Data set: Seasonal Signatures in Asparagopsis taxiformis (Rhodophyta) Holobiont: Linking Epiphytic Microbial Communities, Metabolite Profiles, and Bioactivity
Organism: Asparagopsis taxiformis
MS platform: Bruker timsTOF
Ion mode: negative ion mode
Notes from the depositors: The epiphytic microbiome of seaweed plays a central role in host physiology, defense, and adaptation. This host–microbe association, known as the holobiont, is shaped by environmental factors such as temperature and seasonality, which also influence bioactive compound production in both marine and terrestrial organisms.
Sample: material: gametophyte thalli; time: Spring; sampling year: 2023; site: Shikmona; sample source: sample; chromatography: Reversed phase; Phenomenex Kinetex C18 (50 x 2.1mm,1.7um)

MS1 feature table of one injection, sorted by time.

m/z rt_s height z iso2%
182.9888 292 1.6e3 - -
253.0930 293 1.7e3 - -
144.9649 294 1.6e3 - -
519.0111 296 1.6e3 - -
414.7237 299 3.1e3 - -
412.7253 300 2.9e3 - -
416.7223 300 1.9e3 - -
250.7537 301 1.4e3 - -
201.0257 302 1.4e3 - -
458.6732 303 2.0e3 - -
416.8424 304 1.6e3 - -
241.2033 305 2.2e3 - -
299.0446 308 2.7e3 - -
166.9569 308 1.2e3 - -
262.9073 309 1.5e3 - -
291.8968 312 1.2e3 - -
329.2339 313 2.7e3 - -
301.0522 315 2.1e3 - -
476.0042 316 2.5e3 - -
474.0047 316 1.5e3 - -
407.0160 323 1.4e3 - -
114.9342 323 1.2e3 - -
246.0775 324 1.3e3 - -
480.1741 325 2.6e3 - -
500.1240 325 1.7e3 - -
421.1216 328 2.4e3 - -
461.1144 329 2.9e3 - -
204.9704 330 1.4e3 - -
329.2325 331 2.5e3 - -
306.8975 332 1.7e3 - -
270.9425 332 1.6e3 - -
277.1809 334 2.6e3 - -
536.5843 337 1.8e3 - -
238.8350 339 3.0e3 - -
242.8307 339 2.6e3 - -
291.8958 339 1.5e3 - -
161.1002 340 1.3e3 - -
350.8700 343 2.8e3 - -
500.8150 343 1.7e3 - -
364.8745 343 1.4e3 - -
311.8923 343 1.3e3 - -
344.8776 344 1.4e3 - -
376.9062 347 1.2e3 - -
416.8418 348 2.1e3 - -
253.0928 350 1.8e3 - -
465.1738 351 2.2e3 - -
310.9354 351 1.5e3 - -
102.0560 352 2.4e3 - -
262.9075 353 1.4e3 - -
253.1556 355 1.7e3 - -
246.9421 355 1.4e3 - -
166.9573 357 1.9e3 - -
625.1132 358 1.7e3 - -
559.1413 359 1.9e3 - -
182.8249 359 1.6e3 - -
116.9506 359 1.5e3 - -
376.9069 360 1.4e3 - -
125.0242 362 3.0e3 - -
269.1214 362 1.8e3 - -
456.8341 362 1.4e3 - -
352.8633 365 1.3e3 - -
209.1546 367 3.0e3 - -
521.2031 368 1.5e3 - -
246.9421 368 1.4e3 - -
377.1056 369 2.5e3 - -
204.9132 372 3.0e3 - -
310.8776 372 2.6e3 - -
568.5064 372 2.5e3 - -
576.4980 373 2.3e3 - -
182.8248 373 1.7e3 - -
651.1886 374 1.8e3 - -
283.1376 374 1.5e3 - -
456.8343 376 1.5e3 - -
506.8319 378 2.4e3 - -
328.1688 378 2.1e3 - -
697.1872 380 1.6e3 - -
184.9680 380 1.4e3 - -
224.0286 381 2.0e3 - -
236.1057 381 1.1e3 - -
244.9059 382 2.3e3 - -
310.9352 382 1.3e3 - -
625.1737 382 1.2e3 - -
699.1877 383 1.2e3 - -
246.8981 385 1.6e3 - -
204.9705 385 1.5e3 - -
259.1916 386 1.9e3 - -
244.8752 386 1.1e3 - -
403.1507 387 1.3e3 - -
352.8637 387 1.3e3 - -
250.0877 388 2.3e3 - -
619.2163 392 2.5e3 - -
271.2278 393 2.1e3 - -
717.1724 396 3.1e3 - -
525.2828 396 2.8e3 - -
693.1490 396 1.8e3 - -
783.1441 396 1.6e3 - -
299.0440 397 3.2e3 - -
627.1808 397 2.9e3 - -
733.1748 397 2.6e3 - -
585.2109 397 2.4e3 - -
